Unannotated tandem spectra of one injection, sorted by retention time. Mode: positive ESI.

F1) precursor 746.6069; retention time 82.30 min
184.024; 95 | 185.045; 2 | 604.643; 2 | 605.571; 100 | 606.679; 2 | 703.483; 12 | 704.559; 3 | 728.968; 3

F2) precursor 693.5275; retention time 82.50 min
173.199; 59 | 184.137; 38 | 185.002; 40 | 190.184; 11 | 193.097; 18 | 240.727; 22 | 269.810; 25 | 309.188; 57 | 327.705; 35 | 347.291; 25 | 349.378; 34 | 355.099; 15 | 356.938; 39 | 367.375; 25 | 404.831; 36 | 414.829; 49 | 441.437; 16 | 454.660; 29 | 457.346; 12 | 493.352; 26 | 496.126; 16 | 552.581; 14 | 569.680; 43 | 589.515; 29 | 605.388; 13 | 608.386; 24 | 627.610; 19 | 631.437; 25 | 633.403; 54 | 635.469; 30 | 637.526; 30 | 656.527; 16 | 666.266; 20 | 675.580; 100 | 676.541; 63 | 684.527; 26

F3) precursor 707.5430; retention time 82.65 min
183.999; 100 | 185.040; 31 | 229.252; 2 | 283.264; 3 | 311.216; 2 | 339.241; 3 | 353.148; 2 | 365.285; 3 | 380.293; 2 | 401.224; 2 | 450.792; 2 | 469.531; 5 | 519.542; 3 | 524.565; 3 | 562.878; 3 | 566.522; 5 | 580.617; 3 | 581.407; 7 | 583.878; 4 | 592.435; 9 | 606.451; 2 | 609.600; 4 | 648.592; 2 | 652.228; 2 | 665.536; 2 | 671.712; 2 | 689.757; 11 | 690.606; 7

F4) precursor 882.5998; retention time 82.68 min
264.929; 4 | 283.073; 25 | 286.949; 26 | 288.007; 7 | 415.242; 5 | 419.113; 6 | 478.311; 4 | 571.444; 4 | 573.571; 4 | 577.633; 8 | 579.671; 9 | 580.408; 4 | 581.681; 9 | 587.676; 4 | 596.187; 6 | 597.486; 4 | 599.686; 26 | 600.525; 25 | 607.667; 8 | 608.633; 10 | 622.632; 100 | 623.682; 18 | 625.622; 23 | 626.544; 15 | 637.445; 9 | 661.525; 5 | 662.699; 6 | 723.714; 5 | 755.358; 4 | 795.571; 10 | 796.593; 4 | 797.693; 6 | 823.987; 11 | 838.096; 4 | 864.061; 6 | 864.860; 9

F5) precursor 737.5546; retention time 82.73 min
185.164; 9 | 210.948; 4 | 263.202; 100 | 285.181; 7 | 301.181; 6 | 319.366; 9 | 321.382; 10 | 355.257; 4 | 378.430; 5 | 403.420; 4 | 444.205; 7 | 466.448; 5 | 471.105; 7 | 475.381; 28 | 519.251; 6 | 583.595; 17 | 590.655; 5 | 601.810; 7 | 605.011; 10 | 609.517; 7 | 611.668; 10 | 613.579; 19 | 621.569; 5 | 622.451; 4 | 625.575; 9 | 639.686; 5 | 644.426; 6 | 655.840; 4 | 663.586; 34 | 677.433; 12 | 679.331; 5 | 681.629; 7 | 694.249; 5 | 695.465; 5 | 719.579; 20 | 720.601; 12

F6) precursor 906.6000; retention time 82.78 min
235.075; 5 | 281.161; 11 | 286.990; 43 | 305.216; 9 | 436.117; 14 | 523.557; 6 | 535.661; 11 | 549.339; 9 | 551.632; 9 | 575.397; 6 | 577.587; 8 | 579.550; 24 | 581.450; 15 | 587.425; 8 | 599.519; 6 | 602.516; 19 | 604.489; 8 | 605.638; 53 | 606.731; 60 | 607.673; 18 | 627.570; 26 | 633.648; 9 | 635.647; 11 | 646.497; 100 | 651.762; 23 | 728.831; 9 | 765.476; 12 | 770.453; 6 | 782.482; 28 | 804.540; 24 | 821.636; 98 | 831.755; 11 | 848.531; 6 | 888.604; 21 | 889.692; 74 | 890.416; 20

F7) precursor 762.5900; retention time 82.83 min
184.017; 100 | 185.073; 21 | 186.153; 10 | 378.419; 2 | 385.377; 4 | 523.553; 2 | 524.397; 2 | 577.555; 20 | 621.626; 3 | 744.655; 6 | 745.625; 5

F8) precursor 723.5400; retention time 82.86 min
177.178; 4 | 249.290; 20 | 250.191; 3 | 252.181; 2 | 269.751; 6 | 272.197; 3 | 337.180; 2 | 360.231; 3 | 364.274; 19 | 365.354; 4 | 365.994; 3 | 384.282; 4 | 399.353; 2 | 459.256; 4 | 460.416; 5 | 484.271; 3 | 519.352; 5 | 540.513; 4 | 556.284; 3 | 561.192; 3 | 577.626; 7 | 578.485; 3 | 597.398; 8 | 599.514; 100 | 600.505; 5 | 608.456; 7 | 625.549; 4 | 663.560; 2 | 664.613; 13 | 687.625; 7 | 690.488; 3 | 694.230; 4 | 704.257; 3 | 705.564; 14 | 706.503; 39

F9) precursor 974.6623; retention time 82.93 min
287.005; 4 | 302.909; 7 | 332.146; 15 | 503.394; 7 | 537.468; 4 | 567.422; 9 | 589.690; 18 | 591.692; 18 | 627.758; 14 | 631.695; 6 | 650.845; 9 | 654.551; 10 | 655.636; 100 | 661.494; 27 | 675.854; 17 | 687.676; 5 | 711.060; 5 | 715.554; 4 | 789.186; 8 | 838.106; 11 | 843.635; 10 | 849.567; 5 | 884.503; 4 | 914.475; 11 | 931.503; 9

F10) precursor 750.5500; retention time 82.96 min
266.324; 7 | 359.313; 10 | 361.316; 15 | 364.244; 100 | 366.308; 3 | 387.222; 58 | 390.260; 71 | 392.291; 34 | 609.575; 15 | 615.905; 3 | 626.642; 9 | 652.647; 2 | 666.606; 3 | 707.692; 6 | 708.461; 3 | 732.594; 46 | 733.443; 6

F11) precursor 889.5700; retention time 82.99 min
184.069; 6 | 266.066; 6 | 270.253; 6 | 283.031; 62 | 284.181; 18 | 286.977; 5 | 341.418; 7 | 505.281; 37 | 506.490; 7 | 535.248; 6 | 547.425; 7 | 577.675; 8 | 578.857; 12 | 585.437; 12 | 589.630; 5 | 590.745; 25 | 591.549; 6 | 592.759; 13 | 603.537; 9 | 607.530; 26 | 627.586; 22 | 628.624; 10 | 629.570; 100 | 633.627; 5 | 638.819; 6 | 753.301; 8 | 758.683; 43 | 788.581; 19 | 791.789; 6 | 803.614; 5 | 804.901; 16 | 819.492; 5 | 829.644; 16 | 841.866; 5 | 871.751; 25 | 873.002; 23

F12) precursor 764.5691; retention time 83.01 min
184.090; 19 | 185.091; 5 | 270.261; 3 | 311.684; 3 | 329.111; 5 | 378.318; 19 | 380.264; 3 | 387.220; 5 | 452.177; 5 | 467.570; 12 | 493.421; 20 | 499.279; 4 | 504.501; 3 | 505.448; 3 | 521.449; 4 | 533.582; 4 | 547.500; 5 | 549.562; 9 | 550.860; 5 | 582.277; 5 | 605.770; 5 | 609.774; 3 | 622.935; 3 | 623.594; 100 | 640.608; 3 | 663.431; 3 | 677.390; 4 | 683.585; 3 | 705.515; 18 | 711.291; 5 | 717.433; 4 | 721.452; 3 | 722.574; 4 | 729.812; 3 | 746.598; 21 | 747.732; 15

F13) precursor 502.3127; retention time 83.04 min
264.307; 7 | 361.238; 26 | 371.298; 2 | 377.315; 4 | 401.774; 3 | 412.332; 2 | 415.356; 3 | 442.487; 4 | 446.165; 2 | 467.423; 3 | 474.440; 3 | 484.364; 20 | 485.408; 100 | 486.260; 4

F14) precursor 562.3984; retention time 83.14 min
125.002; 13 | 133.119; 9 | 155.197; 5 | 239.142; 14 | 254.152; 5 | 255.316; 6 | 256.243; 6 | 260.288; 5 | 261.309; 7 | 305.317; 5 | 312.317; 17 | 317.267; 7 | 322.391; 5 | 326.342; 40 | 380.208; 13 | 395.400; 12 | 398.374; 10 | 431.300; 7 | 433.324; 6 | 443.423; 9 | 463.260; 13 | 475.270; 38 | 506.315; 21 | 506.996; 11 | 517.821; 6 | 520.558; 16 | 521.302; 8 | 526.176; 5 | 527.240; 19 | 532.278; 6 | 534.283; 23 | 539.965; 30 | 544.540; 100 | 545.457; 70 | 546.174; 20 | 551.833; 6

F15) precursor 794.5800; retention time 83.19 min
184.034; 58 | 236.007; 3 | 353.264; 3 | 438.381; 7 | 441.406; 3 | 457.129; 16 | 459.313; 15 | 463.297; 4 | 484.362; 3 | 493.519; 4 | 495.512; 11 | 507.565; 3 | 509.510; 3 | 521.547; 40 | 522.613; 3 | 523.598; 53 | 535.518; 19 | 537.570; 7 | 549.563; 40 | 551.665; 7 | 577.506; 3 | 608.040; 2 | 614.895; 4 | 623.572; 2 | 632.800; 5 | 640.454; 5 | 651.676; 4 | 652.573; 7 | 653.564; 100 | 697.783; 3 | 735.619; 25 | 736.587; 12 | 738.601; 2 | 751.623; 6 | 776.407; 7 | 777.738; 13

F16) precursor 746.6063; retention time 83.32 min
184.016; 88 | 184.953; 3 | 605.539; 100 | 703.474; 16 | 704.510; 5 | 728.600; 6 | 729.582; 5

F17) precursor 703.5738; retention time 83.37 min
184.001; 100 | 184.850; 2 | 340.320; 2 | 364.228; 14 | 365.309; 16 | 463.348; 3 | 605.553; 3 | 685.632; 19 | 686.465; 2 | 695.759; 2

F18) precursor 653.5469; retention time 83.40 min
143.027; 11 | 145.086; 28 | 147.037; 11 | 157.047; 11 | 159.097; 13 | 163.097; 12 | 171.027; 16 | 173.082; 12 | 181.024; 17 | 185.009; 19 | 187.130; 24 | 201.116; 14 | 211.134; 13 | 215.128; 12 | 225.205; 14 | 241.127; 11 | 251.230; 11 | 267.246; 19 | 269.222; 10 | 293.230; 10 | 295.323; 22 | 297.319; 11 | 299.208; 13 | 313.195; 11 | 324.148; 11 | 341.252; 100 | 342.404; 20 | 351.233; 17 | 367.340; 43 | 369.248; 57 | 598.038; 12 | 634.938; 26 | 635.680; 98 | 636.548; 33 | 645.166; 18 | 653.553; 93

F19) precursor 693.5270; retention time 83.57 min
184.010; 97 | 186.133; 8 | 231.237; 15 | 233.084; 10 | 255.275; 37 | 263.092; 12 | 299.932; 10 | 305.371; 9 | 308.271; 11 | 310.348; 10 | 318.364; 11 | 327.729; 12 | 349.322; 10 | 350.334; 11 | 373.404; 21 | 424.457; 10 | 463.421; 27 | 479.292; 14 | 480.546; 32 | 507.765; 26 | 531.024; 16 | 547.434; 17 | 548.422; 25 | 562.246; 18 | 567.290; 10 | 581.465; 13 | 619.358; 23 | 623.563; 21 | 649.443; 25 | 654.448; 19 | 656.100; 26 | 665.342; 14 | 670.562; 20 | 675.591; 100 | 676.495; 37 | 677.347; 36

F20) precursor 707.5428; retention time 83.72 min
184.006; 100 | 184.945; 27 | 186.035; 5 | 239.274; 3 | 341.373; 4 | 377.279; 2 | 437.216; 2 | 450.342; 3 | 479.191; 3 | 497.388; 4 | 511.386; 2 | 530.106; 2 | 561.525; 3 | 566.774; 5 | 580.479; 3 | 581.378; 17 | 583.660; 8 | 587.485; 3 | 592.158; 5 | 606.436; 3 | 615.214; 2 | 647.667; 3 | 648.637; 2 | 650.541; 3 | 651.743; 3 | 661.449; 2 | 666.221; 3 | 671.702; 6 | 689.949; 7

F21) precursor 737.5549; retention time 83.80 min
184.017; 10 | 185.102; 5 | 227.092; 3 | 243.235; 4 | 263.169; 100 | 269.232; 7 | 301.294; 5 | 318.951; 4 | 328.079; 3 | 351.380; 3 | 357.266; 3 | 368.255; 4 | 378.283; 5 | 428.401; 4 | 440.517; 4 | 455.009; 5 | 475.251; 4 | 494.492; 4 | 519.303; 12 | 529.219; 4 | 591.648; 6 | 592.565; 8 | 597.409; 10 | 601.613; 4 | 613.474; 4 | 625.452; 5 | 651.173; 3 | 663.492; 19 | 677.529; 4 | 694.435; 3 | 695.473; 6 | 705.530; 4 | 719.634; 13 | 720.441; 18 | 721.214; 3 | 730.195; 3

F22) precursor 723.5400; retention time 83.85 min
241.226; 2 | 249.160; 8 | 267.265; 3 | 298.709; 3 | 359.243; 7 | 360.250; 3 | 364.357; 4 | 365.314; 8 | 495.507; 2 | 498.659; 5 | 540.615; 4 | 561.362; 3 | 563.285; 3 | 577.827; 3 | 588.454; 4 | 589.446; 3 | 596.267; 3 | 597.426; 9 | 599.574; 100 | 600.620; 6 | 601.568; 2 | 608.485; 2 | 618.803; 3 | 625.565; 11 | 663.523; 4 | 664.525; 23 | 680.552; 6 | 705.588; 7 | 706.575; 41 | 707.463; 3

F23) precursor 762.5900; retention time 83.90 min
184.004; 100 | 185.007; 21 | 186.043; 14 | 378.322; 6 | 506.367; 3 | 577.599; 31 | 621.532; 5 | 744.553; 3 | 745.508; 6

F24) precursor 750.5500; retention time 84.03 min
184.110; 6 | 185.087; 2 | 266.267; 6 | 359.235; 7 | 361.409; 14 | 364.256; 100 | 365.265; 7 | 366.247; 3 | 387.284; 47 | 390.261; 73 | 392.287; 32 | 408.229; 2 | 565.655; 2 | 609.633; 10 | 621.379; 2 | 626.636; 8 | 652.587; 5 | 694.505; 2 | 705.487; 3 | 707.491; 4 | 732.633; 30

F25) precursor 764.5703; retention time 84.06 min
183.987; 23 | 186.102; 16 | 234.118; 8 | 378.260; 63 | 387.394; 13 | 404.355; 7 | 438.500; 7 | 457.369; 5 | 465.486; 10 | 493.456; 27 | 500.241; 4 | 507.505; 12 | 508.657; 4 | 521.469; 7 | 535.552; 7 | 568.024; 8 | 577.344; 5 | 578.450; 11 | 579.565; 28 | 605.709; 11 | 609.601; 7 | 617.685; 5 | 623.548; 100 | 624.237; 4 | 640.744; 11 | 659.804; 8 | 679.443; 7 | 703.497; 15 | 705.548; 25 | 706.503; 11 | 718.212; 10 | 719.603; 7 | 721.610; 13 | 732.580; 8 | 736.708; 4 | 746.891; 34

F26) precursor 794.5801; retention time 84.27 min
183.986; 74 | 184.928; 3 | 198.951; 5 | 313.241; 6 | 349.025; 3 | 437.241; 8 | 438.268; 3 | 459.180; 14 | 464.299; 6 | 493.251; 4 | 495.451; 18 | 507.493; 5 | 509.466; 9 | 521.474; 38 | 523.398; 79 | 524.271; 4 | 526.322; 3 | 533.578; 3 | 535.532; 12 | 537.465; 10 | 538.406; 5 | 548.394; 4 | 549.487; 28 | 550.248; 3 | 551.536; 14 | 563.689; 5 | 605.581; 6 | 614.745; 6 | 622.538; 4 | 652.556; 3 | 653.603; 100 | 654.580; 4 | 735.554; 46 | 736.633; 5 | 776.581; 17 | 777.681; 10

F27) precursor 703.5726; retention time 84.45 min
184.007; 100 | 184.935; 2 | 339.307; 3 | 340.303; 6 | 364.301; 15 | 365.262; 13 | 605.626; 4 | 685.644; 19 | 695.386; 2

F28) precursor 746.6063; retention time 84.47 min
183.988; 84 | 184.906; 2 | 605.625; 100 | 606.500; 3 | 623.665; 2 | 703.465; 13 | 704.547; 6 | 728.418; 4 | 729.430; 5

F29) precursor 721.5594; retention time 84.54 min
165.972; 5 | 184.071; 98 | 185.069; 14 | 186.072; 8 | 186.962; 6 | 247.169; 4 | 255.783; 4 | 269.275; 6 | 403.462; 3 | 469.250; 13 | 491.136; 4 | 495.435; 6 | 530.420; 4 | 546.549; 6 | 547.414; 8 | 575.430; 6 | 576.752; 8 | 580.568; 5 | 581.476; 8 | 592.541; 11 | 594.456; 7 | 595.493; 93 | 596.277; 7 | 597.524; 25 | 604.600; 8 | 606.496; 100 | 621.460; 7 | 623.282; 6 | 624.456; 7 | 648.736; 4 | 661.522; 24 | 675.298; 5 | 687.654; 4 | 693.445; 4 | 703.572; 26 | 704.541; 82

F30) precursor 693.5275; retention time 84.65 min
173.043; 10 | 175.094; 10 | 184.135; 79 | 233.151; 63 | 270.276; 39 | 277.174; 25 | 298.941; 78 | 309.365; 11 | 310.991; 17 | 323.084; 32 | 337.273; 16 | 356.839; 32 | 386.329; 23 | 405.271; 26 | 413.397; 13 | 415.254; 23 | 455.497; 30 | 463.289; 25 | 467.268; 16 | 494.013; 35 | 505.434; 70 | 507.096; 48 | 537.164; 15 | 547.697; 20 | 552.612; 20 | 557.593; 30 | 569.791; 26 | 581.232; 32 | 598.578; 30 | 621.279; 15 | 633.376; 37 | 647.261; 22 | 656.536; 27 | 675.449; 80 | 676.366; 100 | 685.036; 37

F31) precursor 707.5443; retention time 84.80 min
184.022; 100 | 185.044; 23 | 186.080; 3 | 267.165; 3 | 524.522; 3 | 561.622; 3 | 566.992; 4 | 580.453; 4 | 581.393; 6 | 583.604; 5 | 592.414; 10 | 647.680; 2 | 671.653; 2 | 689.696; 10 | 690.449; 2

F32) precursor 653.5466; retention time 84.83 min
143.087; 23 | 145.010; 15 | 147.148; 16 | 157.078; 24 | 159.087; 29 | 185.054; 16 | 187.103; 25 | 197.148; 22 | 199.064; 24 | 213.138; 15 | 215.174; 18 | 221.156; 15 | 259.091; 18 | 267.312; 62 | 295.318; 28 | 296.245; 15 | 299.110; 22 | 301.336; 17 | 309.247; 26 | 311.249; 23 | 313.165; 54 | 340.326; 15 | 341.309; 100 | 342.259; 33 | 351.264; 16 | 367.254; 80 | 369.304; 74 | 370.247; 15 | 385.374; 17 | 529.619; 19 | 593.366; 32 | 635.026; 30 | 635.706; 88 | 636.530; 28 | 641.870; 15 | 644.968; 21

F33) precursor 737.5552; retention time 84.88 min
175.215; 5 | 183.988; 6 | 185.236; 5 | 245.283; 6 | 263.270; 100 | 283.264; 6 | 303.377; 4 | 350.277; 11 | 364.422; 6 | 465.498; 9 | 466.970; 8 | 475.312; 17 | 519.347; 3 | 520.395; 6 | 525.030; 4 | 527.608; 3 | 530.497; 6 | 555.658; 4 | 601.840; 20 | 603.549; 5 | 608.154; 13 | 611.510; 6 | 613.493; 13 | 636.693; 4 | 653.551; 3 | 663.588; 32 | 672.426; 3 | 677.504; 8 | 678.447; 3 | 679.599; 13 | 693.458; 4 | 702.401; 3 | 704.608; 3 | 719.802; 15 | 720.692; 6 | 728.387; 3

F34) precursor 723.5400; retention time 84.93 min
240.818; 3 | 249.307; 17 | 273.255; 2 | 309.204; 4 | 336.276; 7 | 359.278; 3 | 364.402; 27 | 365.238; 11 | 415.333; 5 | 443.329; 3 | 467.448; 4 | 470.981; 2 | 473.489; 4 | 485.339; 2 | 520.485; 3 | 577.862; 5 | 579.841; 5 | 589.278; 4 | 597.430; 7 | 599.572; 100 | 600.192; 3 | 603.661; 3 | 622.511; 5 | 625.647; 7 | 629.083; 3 | 636.516; 7 | 638.370; 4 | 651.473; 3 | 663.497; 4 | 664.618; 15 | 666.715; 6 | 680.416; 6 | 681.542; 4 | 692.338; 5 | 705.634; 7 | 706.573; 31

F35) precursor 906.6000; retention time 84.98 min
287.032; 29 | 301.058; 5 | 313.170; 7 | 324.131; 16 | 366.224; 8 | 380.425; 11 | 529.537; 6 | 551.645; 9 | 577.663; 26 | 579.691; 8 | 598.665; 11 | 605.654; 100 | 606.683; 37 | 607.631; 60 | 623.622; 6 | 624.634; 25 | 633.583; 46 | 642.686; 17 | 646.692; 41 | 661.216; 4 | 668.306; 6 | 691.467; 4 | 747.524; 17 | 761.778; 21 | 770.734; 15 | 773.641; 13 | 775.743; 11 | 782.556; 12 | 817.733; 4 | 821.564; 66 | 847.640; 7 | 863.573; 9 | 865.020; 5 | 871.642; 21 | 888.359; 24 | 889.804; 32

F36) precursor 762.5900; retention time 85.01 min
183.989; 100 | 185.101; 31 | 186.142; 14 | 378.358; 5 | 385.290; 4 | 506.370; 3 | 519.425; 4 | 524.599; 3 | 552.342; 3 | 563.429; 3 | 572.501; 2 | 577.534; 37 | 621.521; 4 | 626.511; 3 | 719.299; 3 | 745.566; 4 | 762.593; 10

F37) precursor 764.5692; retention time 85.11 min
184.109; 10 | 184.833; 5 | 186.079; 5 | 211.038; 5 | 227.110; 6 | 349.242; 3 | 378.335; 28 | 379.255; 4 | 390.328; 4 | 392.238; 4 | 396.468; 3 | 401.388; 5 | 403.948; 8 | 407.441; 3 | 409.104; 3 | 465.418; 3 | 478.391; 7 | 493.477; 13 | 501.418; 5 | 507.492; 10 | 521.566; 13 | 533.548; 3 | 575.530; 3 | 579.527; 4 | 611.624; 3 | 616.362; 3 | 623.520; 100 | 625.764; 3 | 634.069; 3 | 663.570; 6 | 665.503; 3 | 705.609; 17 | 729.792; 7 | 745.345; 3 | 746.583; 16 | 747.840; 5

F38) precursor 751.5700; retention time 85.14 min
173.120; 10 | 233.111; 8 | 277.148; 31 | 298.694; 6 | 310.258; 6 | 355.927; 7 | 359.319; 10 | 361.384; 10 | 362.273; 17 | 363.127; 8 | 364.270; 100 | 365.316; 73 | 387.253; 44 | 388.216; 48 | 390.272; 71 | 391.264; 83 | 392.364; 36 | 393.320; 20 | 415.466; 9 | 497.459; 6 | 501.888; 9 | 508.467; 7 | 565.154; 9 | 597.504; 6 | 605.699; 9 | 609.930; 8 | 610.617; 38 | 627.650; 49 | 652.621; 8 | 670.561; 8 | 693.516; 19 | 709.695; 7 | 714.246; 10 | 715.729; 7 | 733.641; 67 | 735.552; 11

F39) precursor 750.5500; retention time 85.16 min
185.010; 2 | 284.285; 2 | 359.351; 7 | 361.246; 10 | 364.318; 100 | 365.316; 7 | 385.320; 2 | 386.245; 5 | 387.267; 26 | 390.273; 42 | 392.303; 26 | 393.136; 2 | 466.290; 4 | 565.769; 2 | 609.560; 9 | 617.411; 4 | 626.588; 8 | 627.508; 2 | 663.581; 2 | 671.284; 2 | 705.733; 3 | 707.517; 6 | 708.781; 2 | 732.471; 16 | 733.097; 5

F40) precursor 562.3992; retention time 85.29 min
132.092; 4 | 194.207; 10 | 195.126; 12 | 247.221; 22 | 261.259; 11 | 263.222; 19 | 265.242; 5 | 280.308; 24 | 299.368; 9 | 326.334; 14 | 337.256; 18 | 339.254; 12 | 361.279; 8 | 362.302; 28 | 375.274; 10 | 405.314; 4 | 416.336; 6 | 418.470; 8 | 425.195; 24 | 430.464; 10 | 440.319; 18 | 444.348; 7 | 465.319; 6 | 475.222; 7 | 477.190; 19 | 485.344; 14 | 503.336; 13 | 517.501; 14 | 518.436; 7 | 526.482; 36 | 527.388; 15 | 529.686; 16 | 534.778; 5 | 540.033; 26 | 544.452; 80 | 545.487; 100

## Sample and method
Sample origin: Homo sapiens
Mass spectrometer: LTQ Orbitrap Velos
Preparation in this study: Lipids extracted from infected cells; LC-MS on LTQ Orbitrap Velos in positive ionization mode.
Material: cells
Strain: 2B4
Time: 48 h post-infection
Method: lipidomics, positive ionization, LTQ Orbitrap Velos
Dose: MOI 5
Treatment: mock infection
Study: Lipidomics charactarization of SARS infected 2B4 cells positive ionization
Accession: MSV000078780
